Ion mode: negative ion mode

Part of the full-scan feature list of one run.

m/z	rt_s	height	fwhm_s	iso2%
441.250	2547	1.7e3	14	-
1254.596	2547	1.6e3	11	-
364.893	2550	1.7e3	282	-
174.052	2550	1.4e3	206	-
597.241	2553	5.2e3	14	-
1007.510	2558	6.2e3	11	-
963.521	2558	1.2e3	11	-
631.298	2561	1.8e3	13	-
1162.529	2564	2.4e3	13	-
437.667	2569	1.5e3	292	-
677.151	2569	1.2e3	18	-
1042.648	2571	1.5e3	253	-
929.438	2574	2.0e3	10	-
833.361	2576	2.9e3	290	-
805.330	2576	1.4e3	10	-
943.317	2578	5.5e3	299	-
1100.690	2578	1.9e3	290	-
179.056	2578	1.3e3	54	-
219.966	2581	2.6e3	290	-
386.160	2583	7.6e3	15	-
160.957	2583	5.9e3	146	-
573.291	2583	3.1e3	11	-
1041.644	2583	2.5e3	253	-
174.956	2583	2.5e3	36	-
495.259	2585	5.7e3	14	-
162.954	2585	3.7e3	110	-
570.070	2585	3.5e3	294	-
1470.280	2585	2.8e3	11	-
563.233	2587	6.3e3	8	-
207.059	2587	3.6e3	10	-
865.300	2587	3.3e3	275	-
527.249	2591	7.7e3	16	-
1485.948	2594	1.3e4	7	-
160.957	2605	6.0e3	119	-
1470.287	2605	3.6e3	13	-
570.070	2605	3.6e3	800	-
641.279	2607	1.9e3	9	-
180.973	2607	1.7e3	58	-
833.355	2609	2.4e3	18	-
483.223	2612	1.4e4	20	-
631.297	2612	1.2e4	13	-
207.060	2612	4.4e3	37	-
225.062	2612	3.9e3	325	-
354.937	2612	3.7e3	795	-
551.211	2612	2.2e3	16	-
219.966	2612	2.1e3	226	-
967.511	2616	5.9e3	11	-
835.358	2616	2.3e3	785	-
1482.613	2616	1.9e3	14	-
1488.954	2616	1.4e3	9	-
1473.620	2618	8.0e3	14	-
529.266	2618	2.1e3	11	-
1486.609	2618	1.4e3	14	-
815.443	2621	2.1e3	9	-
1049.294	2621	2.1e3	791	-
1481.285	2621	1.6e3	14	-
1137.663	2623	1.3e3	349	-
697.214	2625	3.3e3	797	-
220.959	2628	1.5e4	777	-
1023.541	2628	2.5e3	13	-
248.961	2628	1.9e3	789	-
403.143	2628	1.8e3	26	-
222.956	2633	2.6e3	795	-
1275.628	2633	2.0e3	11	-
727.318	2633	1.3e3	11	-
264.968	2636	4.6e3	578	-
675.324	2639	6.9e3	24	-
417.094	2639	1.9e3	787	-
866.303	2639	1.3e3	147	-
615.267	2641	6.4e3	27	-
242.944	2641	1.9e3	136	-
266.965	2644	3.2e3	483	-
717.299	2644	1.9e3	16	-
221.962	2644	1.4e3	56	-
719.351	2649	9.0e3	14	-
571.240	2652	5.1e3	16	-
631.298	2652	3.0e3	16	-
701.304	2657	1.6e3	14	-
529.266	2660	3.5e3	14	-
485.240	2663	1.7e3	14	-
703.263	2668	1.8e3	16	-
717.299	2668	1.6e3	14	-
416.908	2671	1.8e3	784	-
495.260	2674	8.3e3	17	-
607.238	2674	5.1e3	17	-
761.217	2674	1.3e3	11	-
675.226	2674	1.3e3	11	-
222.765	2677	1.3e3	247	-
1389.657	2679	2.6e3	11	-
717.327	2679	1.3e3	14	-
701.305	2688	7.7e3	15	-
356.934	2688	2.4e3	798	-
571.278	2697	1.5e4	18	6
705.237	2697	2.1e3	15	-
637.250	2700	1.4e4	15	7
719.352	2700	5.3e3	20	-
307.634	2700	4.3e3	15	-
162.954	2700	2.8e3	20	-
699.221	2700	2.1e3	15	-
205.091	2700	1.7e3	15	-
